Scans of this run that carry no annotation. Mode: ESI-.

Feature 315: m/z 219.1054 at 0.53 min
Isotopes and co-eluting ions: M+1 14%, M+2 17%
strong (>30%): 68.9986 79.9608 82.9587 119.9921 219.1067
medium (5-30%): 80.9666 93.0314 112.9833 124.9413 195.1352

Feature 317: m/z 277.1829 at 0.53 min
strong (>30%): 68.9951 79.9583 277.1852
medium (5-30%): 80.9653 93.0354 112.9863 233.1865
weak (<5%): 197.0596 205.1594 233.1264

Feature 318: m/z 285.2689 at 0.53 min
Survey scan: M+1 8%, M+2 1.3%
strong (>30%): 277.1852 285.2697
medium (5-30%): 79.9570 80.9653 93.0341 96.9631 197.0616 233.1908
weak (<5%): 68.9916 112.9804

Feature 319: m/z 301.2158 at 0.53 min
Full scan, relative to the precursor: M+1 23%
strong (>30%): 301.2117
medium (5-30%): 217.0711 277.1782 283.2064 285.1297 285.2697
weak (<5%): 79.9570 96.9659 196.0136 205.1211

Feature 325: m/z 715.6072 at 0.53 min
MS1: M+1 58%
strong (>30%): 283.2632
medium (5-30%): 91.0404 580.3369
weak (<5%): 61.9927 284.2691 362.1710 581.3257

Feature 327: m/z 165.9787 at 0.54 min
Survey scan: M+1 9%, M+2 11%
strong (>30%): 57.9798 134.0089 165.9824
medium (5-30%): 63.9474 66.0088 75.9895 80.9136 92.0259 93.0343 102.0367

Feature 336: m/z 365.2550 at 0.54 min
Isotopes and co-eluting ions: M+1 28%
strong (>30%): 283.2636 301.2195
medium (5-30%): 59.0158
weak (<5%): 96.9619

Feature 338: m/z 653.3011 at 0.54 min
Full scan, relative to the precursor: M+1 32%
strong (>30%): 371.0580 653.3086
medium (5-30%): 59.0158 112.9865 156.9945 283.2589 283.2755 365.3339 373.0663 431.1483

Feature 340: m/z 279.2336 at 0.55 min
strong (>30%): 279.2365
medium (5-30%): 79.9584 93.0343 96.9633 178.1022 189.1291 217.1295
weak (<5%): 80.9642 83.0484 110.9836

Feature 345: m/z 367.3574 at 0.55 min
strong (>30%): 337.3062 367.3537
medium (5-30%): 61.9895 255.2296 283.2613 337.1978
weak (<5%): 59.0147 79.9597 96.9577 311.2814

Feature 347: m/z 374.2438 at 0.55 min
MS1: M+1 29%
strong (>30%): 93.0343 156.9980 371.0607 374.2397
medium (5-30%): 158.9903 277.0150
weak (<5%): 79.9597 157.9961 159.9965 353.0470

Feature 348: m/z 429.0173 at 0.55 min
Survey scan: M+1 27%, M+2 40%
strong (>30%): 371.0553 374.2424
medium (5-30%): 93.0356 100.9312 156.9928 271.0695 272.0768 372.0520 375.0230
weak (<5%): 277.0196

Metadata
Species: Homo sapiens
Mass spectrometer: ABI Sciex 6600 TripleTOF
Preparation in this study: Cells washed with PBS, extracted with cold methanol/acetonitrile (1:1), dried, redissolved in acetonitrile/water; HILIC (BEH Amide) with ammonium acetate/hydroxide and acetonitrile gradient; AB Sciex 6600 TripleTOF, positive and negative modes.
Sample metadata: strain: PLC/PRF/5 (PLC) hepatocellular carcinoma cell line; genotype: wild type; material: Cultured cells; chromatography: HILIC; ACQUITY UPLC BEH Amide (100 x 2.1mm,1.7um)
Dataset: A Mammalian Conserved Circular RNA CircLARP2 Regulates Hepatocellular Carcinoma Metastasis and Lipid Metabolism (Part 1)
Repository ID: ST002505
